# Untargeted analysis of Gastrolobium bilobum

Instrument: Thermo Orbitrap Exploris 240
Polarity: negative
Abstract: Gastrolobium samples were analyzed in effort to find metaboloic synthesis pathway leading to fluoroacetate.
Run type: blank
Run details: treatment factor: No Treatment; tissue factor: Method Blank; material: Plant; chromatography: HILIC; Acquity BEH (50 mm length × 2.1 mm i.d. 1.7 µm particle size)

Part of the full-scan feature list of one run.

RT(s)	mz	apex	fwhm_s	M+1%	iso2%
26	199.850	3.3e4	5	-	-
26	252.916	3.0e4	3	-	-
26	247.918	2.8e4	3	-	-
26	183.037	1.4e5	3	-	-
26	196.853	1.2e5	3	-	-
26	231.944	1.0e5	1	-	-
26	292.896	8.4e4	2	-	-
26	247.892	8.2e4	2	-	-
26	261.892	6.5e4	3	-	-
26	163.929	6.1e4	11	-	-
26	297.869	5.8e4	1	-	-
26	299.866	5.6e4	3	-	-
26	185.962	4.9e4	1	-	-
26	148.970	4.6e4	5	-	-
26	195.855	4.4e4	5	-	-
26	263.890	3.7e4	6	-	-
26	368.857	2.9e4	3	-	-
26	213.883	1.7e5	2	-	-
26	165.019	1.4e5	2	-	-
26	259.816	1.1e5	11	-	-
26	223.872	5.7e4	1	-	-
26	136.892	5.2e4	2	-	-
26	63.993	5.2e4	5	-	-
26	103.040	4.8e4	1	-	-
26	237.886	4.0e4	2	-	-
26	389.798	3.6e4	2	-	-
26	242.899	3.3e4	1	-	-
26	204.932	3.1e4	1	-	-
26	186.898	1.3e5	3	-	-
26	195.906	1.1e5	2	-	-
26	221.875	9.9e4	1	-	-
26	161.914	9.1e4	7	-	-
26	304.086	9.0e4	2	-	-
26	218.876	5.0e4	6	-	-
26	229.874	2.6e4	1	-	-
26	194.856	1.1e5	3	-	-
26	141.868	8.6e4	7	-	-
26	168.887	8.1e4	3	-	-
26	244.897	5.9e4	1	-	-
26	227.056	5.5e4	3	-	-
26	228.904	4.7e4	1	-	-
26	198.851	4.6e4	2	-	-
26	184.032	4.4e4	6	-	-
26	312.172	2.9e4	1	-	-
26	319.889	2.8e4	1	-	-
26	385.847	2.6e4	1	-	-
27	226.909	1.0e5	2	-	-
27	229.901	9.1e4	8	-	-
27	366.857	6.8e4	3	-	-
27	159.887	4.4e4	11	-	-
27	197.852	4.1e4	6	-	-
27	212.911	3.1e4	3	-	-
27	119.908	4.8e4	14	-	-
27	403.832	2.6e4	1	-	-
27	205.923	4.0e4	3	-	-
27	121.039	2.7e4	2	-	-
27	355.083	2.9e4	2	-	-
27	202.929	3.5e4	6	-	-
27	225.978	5.7e4	9	-	-
27	217.879	4.2e4	5	-	-
27	213.937	2.9e4	1	-	-
27	199.007	2.7e4	1	-	-
27	277.067	3.8e4	4	-	-
27	160.038	3.5e4	3	-	-
28	316.909	9.5e4	8	-	-
28	265.851	3.7e4	12	-	-
28	294.982	2.6e4	1	-	-
28	356.172	4.1e4	12	-	-
28	145.942	2.7e4	1	-	-
28	101.981	2.6e4	3	-	-
28	294.830	2.6e4	1	-	-
28	201.906	5.0e4	7	-	-
28	162.987	3.3e4	2	-	-
28	206.922	2.6e4	2	-	-
28	408.823	3.4e4	2	-	-
28	187.855	3.3e4	3	-	-
28	166.833	2.6e4	1	-	-
28	343.894	4.4e4	14	-	-
28	267.953	4.0e4	16	-	-
28	331.933	2.7e4	2	-	-
28	183.066	7.1e4	3	-	-
28	191.929	4.2e4	2	-	-
29	221.903	3.2e4	2	-	-
29	223.872	4.3e4	3	-	-
29	158.976	2.7e4	2	-	-
29	215.876	4.7e4	1	-	-
29	273.096	3.1e4	1	-	-
29	278.068	8.1e4	2	-	-
29	261.078	5.1e4	2	-	-
29	294.042	4.2e4	2	-	-
29	277.067	3.7e4	1	-	-
29	203.074	2.7e4	2	-	-
29	256.086	2.7e4	2	-	-
29	173.046	2.6e4	2	-	-
29	339.021	4.4e4	2	-	-
29	214.874	3.3e4	2	-	-
29	209.919	4.7e4	7	-	-
29	145.931	3.5e4	2	-	-
29	355.083	3.0e4	3	-	-
29	321.904	3.2e4	3	-	-
29	297.869	2.9e4	6	-	-
30	195.086	4.2e4	1	-	-
30	187.855	3.3e4	4	-	-
30	203.075	2.7e4	3	-	-
30	207.070	2.9e4	2	-	-
30	291.880	3.0e4	10	-	-
30	435.188	2.9e4	1	-	-
30	134.895	1.7e5	12	-	-
30	175.981	1.5e5	23	-	-
30	231.944	7.3e4	2	-	-
30	228.905	2.5e4	1	-	-
30	245.875	3.6e4	6	-	-
30	276.975	2.5e4	4	-	-
30	201.077	4.5e4	4	-	-
30	282.841	2.5e4	2	-	-
31	191.020	2.9e4	2	-	-
31	185.911	2.8e4	5	-	-
31	199.805	2.8e4	1	-	-
31	115.921	7.8e4	26	-	-
31	277.067	3.0e4	1	-	-
31	121.039	3.5e4	2	-	-
31	215.092	3.4e4	2	-	-
31	281.950	2.8e4	3	-	-
31	117.929	3.5e4	12	-	-
31	90.986	2.7e4	3	-	-
31	157.931	5.8e4	2	-	-
31	231.917	3.7e4	2	-	-
31	417.855	2.9e4	2	-	-
31	227.060	5.1e4	4	-	-
31	185.947	3.7e4	11	-	-
31	143.952	3.6e4	11	-	-
31	115.004	3.0e4	2	-	-
31	231.937	8.8e4	2	-	-
31	294.982	2.5e4	1	-	-
32	316.875	3.4e4	2	-	-
32	195.855	3.3e4	2	-	-
32	412.192	3.7e4	12	-	-
32	263.889	3.2e4	2	-	-
32	229.874	2.6e4	1	-	-
32	265.148	4.0e4	6	-	-
32	202.929	2.9e4	2	-	-
32	82.028	2.8e4	1	-	-
32	227.055	5.2e4	5	-	-
32	191.928	2.7e4	1	-	-
32	316.739	4.3e4	5	-	-
32	203.074	2.9e4	1	-	-
32	172.830	2.7e4	2	-	-
32	102.932	4.7e4	9	-	-
32	331.933	3.9e4	7	-	-
32	148.919	2.6e4	2	-	-
32	168.836	3.3e4	6	-	-
33	130.937	2.8e4	5	-	-
33	198.851	2.6e4	4	-	-
33	158.976	2.5e4	1	-	-
33	84.991	2.7e4	1	-	-
33	175.942	3.0e4	3	-	-
33	101.934	1.6e5	38	-	-
33	212.911	3.9e4	8	-	-
33	372.808	3.3e4	4	-	-
33	227.053	3.0e4	1	-	-
33	188.950	2.9e4	4	-	-
33	376.813	2.8e4	4	-	-
33	315.938	2.7e4	2	-	-
34	404.847	3.0e4	2	-	-
34	148.919	3.2e4	1	-	-
34	135.895	2.9e4	1	-	-
34	223.909	6.4e4	11	-	-
34	102.949	9.2e4	7	-	-
34	162.987	3.0e4	1	-	-
35	203.074	2.6e4	2	-	-
35	177.903	7.9e4	30	-	-
35	367.906	3.3e4	1	-	-
35	417.854	2.8e4	2	-	-
35	171.831	1.3e5	43	-	-
35	158.847	3.4e4	8	-	-
35	153.900	2.9e4	5	-	-
35	249.922	2.8e4	4	-	-
35	275.880	3.4e4	9	-	-
35	171.932	2.6e4	1	-	-
35	161.045	3.0e4	2	-	-
35	364.872	2.9e4	3	-	-
35	119.947	9.6e4	12	-	-
35	121.039	4.1e4	1	-	-
36	262.976	4.3e4	2	-	-
36	227.058	5.5e4	2	-	-
36	326.188	3.3e4	19	-	-
36	316.875	4.0e4	2	-	-
36	173.046	2.8e4	2	-	-
36	312.172	3.6e4	14	-	-
36	165.895	3.5e4	2	-	-
36	188.950	3.2e4	3	-	-
36	117.019	3.1e4	3	-	-
36	142.929	8.4e4	15	-	-
36	317.830	5.3e4	14	-	-
37	103.977	2.9e4	1	-	-
37	104.954	2.6e4	1	-	-
37	173.004	2.9e4	3	-	-
37	201.077	2.9e4	2	-	-
37	129.019	2.8e4	4	-	-
37	115.004	2.7e4	3	-	-
37	281.950	2.6e4	2	-	-
37	145.927	2.5e4	3	-	-
37	224.803	3.4e4	7	-	-
37	372.808	2.7e4	1	-	-
37	145.942	2.7e4	7	-	-
37	194.906	2.1e5	32	-	-
37	355.158	6.3e4	27	-	-
37	455.138	2.8e4	2	-	-
37	118.931	2.8e4	2	-	-
37	213.879	1.5e5	32	-	-
37	449.150	7.3e4	3	-	-
37	227.054	5.1e4	4	-	-
37	217.119	3.2e4	5	-	-
37	162.987	3.2e4	13	-	-
37	82.029	2.8e4	5	-	-
37	294.982	2.6e4	3	-	-
38	121.039	3.4e4	2	-	-
38	199.805	3.0e4	10	-	-
38	142.982	2.9e4	2	-	-
38	165.894	2.9e4	2	-	-
38	218.963	2.6e4	1	-	-
38	180.973	7.4e4	21	-	-
38	213.015	2.9e4	7	-	-
38	145.931	3.7e4	20	-	-
38	63.993	3.0e4	3	-	-
38	186.934	4.3e4	13	-	-
38	240.902	3.1e4	3	-	-
38	68.002	1.0e5	2	-	-
38	273.891	8.7e4	31	-	-
38	135.043	3.2e4	3	-	-
38	134.035	2.6e4	2	-	-
38	255.927	5.8e4	4	-	-
38	231.917	4.4e4	5	-	-
38	315.893	4.1e4	19	-	-
38	175.942	3.8e4	6	-	-
38	205.923	3.3e4	2	-	-
38	171.932	2.8e4	3	-	-
39	325.862	5.3e4	4	-	-
39	287.037	2.7e4	2	-	-
39	383.190	6.1e4	18	-	-
39	148.939	2.6e4	1	-	-
39	203.075	2.6e4	2	-	-
39	364.872	3.1e4	1	-	-
39	189.940	2.8e4	3	-	-
39	227.058	5.4e4	6	-	-
39	173.829	3.7e4	4	-	-
39	447.135	3.3e4	3	-	-
39	417.855	2.9e4	2	-	-
39	102.949	9.6e4	13	-	-
39	174.926	6.5e4	2	-	-
39	208.935	2.9e4	5	-	-
39	148.919	2.5e4	1	-	-
39	190.888	2.7e4	3	-	-
39	82.029	2.8e4	2	-	-
39	168.836	2.7e4	4	-	-
39	198.851	2.6e4	1	-	-
40	185.947	3.8e4	7	-	-
40	291.200	2.6e4	1	-	-
40	84.991	2.6e4	4	-	-
40	146.928	2.6e4	4	-	-
40	189.921	2.7e4	2	-	-
40	367.906	2.6e4	1	-	-
40	102.957	8.6e4	15	-	-
40	85.947	2.7e4	4	-	-
40	116.929	2.1e5	28	-	-
40	391.871	2.9e4	4	-	-
40	117.019	2.8e4	5	-	-
40	315.938	2.7e4	5	-	-
40	161.046	2.7e4	5	-	-
40	275.880	2.6e4	2	-	-
41	321.904	3.8e4	18	-	-
41	177.092	3.2e4	2	-	-
41	219.846	3.3e4	5	-	-
41	126.881	2.6e4	2	-	-
41	172.830	3.5e4	7	-	-
41	133.992	3.3e4	5	-	-
41	117.929	3.7e4	4	-	-
41	145.950	2.8e4	10	-	-
41	280.908	2.7e4	3	-	-
41	219.950	3.7e4	5	-	-
41	410.865	3.5e4	8	-	-
41	327.859	3.2e4	1	-	-
41	222.048	3.7e4	6	-	-
41	291.880	2.7e4	2	-	-
41	186.864	3.4e4	5	-	-
42	240.902	2.9e4	5	-	-
42	143.865	2.8e4	6	-	-
42	245.875	2.6e4	3	-	-
42	118.924	6.9e4	14	-	-
42	260.916	3.3e4	5	-	-
42	82.029	2.7e4	2	-	-
42	372.808	3.6e4	12	-	-
42	153.900	2.6e4	1	-	-
42	185.911	2.6e4	6	-	-
42	196.947	4.5e4	2	-	-
42	366.857	3.7e4	5	-	-
42	145.942	3.2e4	6	-	-
42	376.812	3.0e4	2	-	-
42	160.038	3.1e4	2	-	-
42	188.950	2.7e4	3	-	-
42	142.982	2.6e4	4	-	-
43	275.880	3.2e4	1	-	-
43	356.172	2.6e4	3	-	-
43	217.119	2.6e4	3	-	-
43	57.976	7.3e4	11	-	-
43	96.020	3.7e4	13	-	-
43	112.015	3.4e4	2	-	-
43	312.836	3.0e4	1	-	-
43	115.004	2.5e4	7	-	-
43	294.831	2.6e4	2	-	-
43	227.052	9.9e4	1	-	-
43	221.903	4.2e4	33	-	-
43	104.954	3.6e4	4	-	-
43	394.891	3.4e4	9	-	-
43	328.810	2.9e4	3	-	-
44	178.904	3.1e4	5	-	-
44	231.937	9.1e4	1	-	-
44	186.898	3.2e4	9	-	-
44	226.909	2.9e4	5	-	-
44	165.895	3.7e4	4	-	-
44	216.088	2.6e4	3	-	-
44	275.880	3.3e4	3	-	-
44	294.831	2.7e4	2	-	-
44	128.960	1.9e5	25	-	-
44	231.917	4.0e4	2	-	-
44	173.004	2.9e4	3	-	-
44	291.200	2.6e4	2	-	-
44	147.019	2.7e4	2	-	-
44	315.938	2.5e4	1	-	-
45	340.837	4.9e4	5	-	-
45	291.880	2.6e4	2	-	-
45	332.922	2.6e4	1	-	-
45	186.864	3.6e4	4	-	-
45	167.837	1.8e5	46	-	-
45	376.812	3.6e4	3	-	-
45	143.952	2.8e4	5	-	-
45	161.046	3.8e4	7	-	-
46	265.851	3.9e4	5	-	-
46	213.937	2.9e4	2	-	-
46	341.836	3.7e4	4	-	-
46	85.946	2.8e4	2	-	-
46	410.865	3.5e4	1	-	-
46	199.805	2.6e4	3	-	-
46	135.971	3.5e4	12	-	-
46	299.919	1.4e5	50	-	-
46	363.973	4.7e4	2	-	-
46	196.947	2.8e4	1	-	-
46	153.900	2.6e4	3	-	-
46	104.954	3.0e4	1	-	-
47	356.172	3.6e4	5	-	-
47	117.929	3.8e4	6	-	-
47	219.845	2.8e4	2	-	-
47	315.938	2.6e4	1	-	-
47	235.954	4.6e4	23	-	-
47	126.881	2.9e4	3	-	-
47	367.906	2.8e4	2	-	-
47	131.035	5.3e4	3	-	-
47	63.993	3.8e4	9	-	-
47	203.074	3.4e4	15	-	-
47	148.919	3.3e4	1	-	-
47	417.855	4.4e4	6	-	-
47	135.042	3.8e4	6	-	-
48	265.148	3.3e4	1	-	-
48	153.900	3.0e4	4	-	-
48	277.067	2.8e4	1	-	-
48	212.885	4.5e4	2	-	-
48	161.884	2.6e4	2	-	-
48	66.010	7.9e4	2	-	-
48	121.944	4.9e4	1	-	-
48	147.947	4.1e4	9	-	-
48	96.020	3.5e4	1	-	-
48	260.916	3.4e4	10	-	-
48	472.834	2.9e4	1	-	-
48	213.937	2.9e4	4	-	-
48	143.865	2.8e4	6	-	-
48	186.898	2.6e4	2	-	-
48	231.917	4.6e4	6	-	-
48	291.880	3.3e4	3	-	-
48	145.942	2.9e4	2	-	-
48	175.942	2.5e4	1	-	-
49	158.975	3.6e4	10	-	-
49	271.922	2.6e4	2	-	-
49	394.891	3.1e4	1	-	-
49	391.871	2.6e4	3	-	-
49	145.927	2.6e4	7	-	-
49	145.950	2.7e4	15	-	-
49	168.836	3.2e4	17	-	-
49	130.937	2.6e4	5	-	-
49	196.902	3.3e4	2	-	-
49	275.880	3.0e4	12	-	-
50	188.950	2.8e4	7	-	-
50	449.150	6.4e4	4	-	-
50	234.034	3.9e4	7	-	-
50	85.947	2.6e4	2	-	-
50	196.947	2.8e4	4	-	-
50	155.866	4.0e4	1	-	-
50	98.956	3.1e4	2	-	-
50	162.987	2.9e4	1	-	-
50	134.035	2.8e4	1	-	-
51	356.172	3.1e4	6	-	-
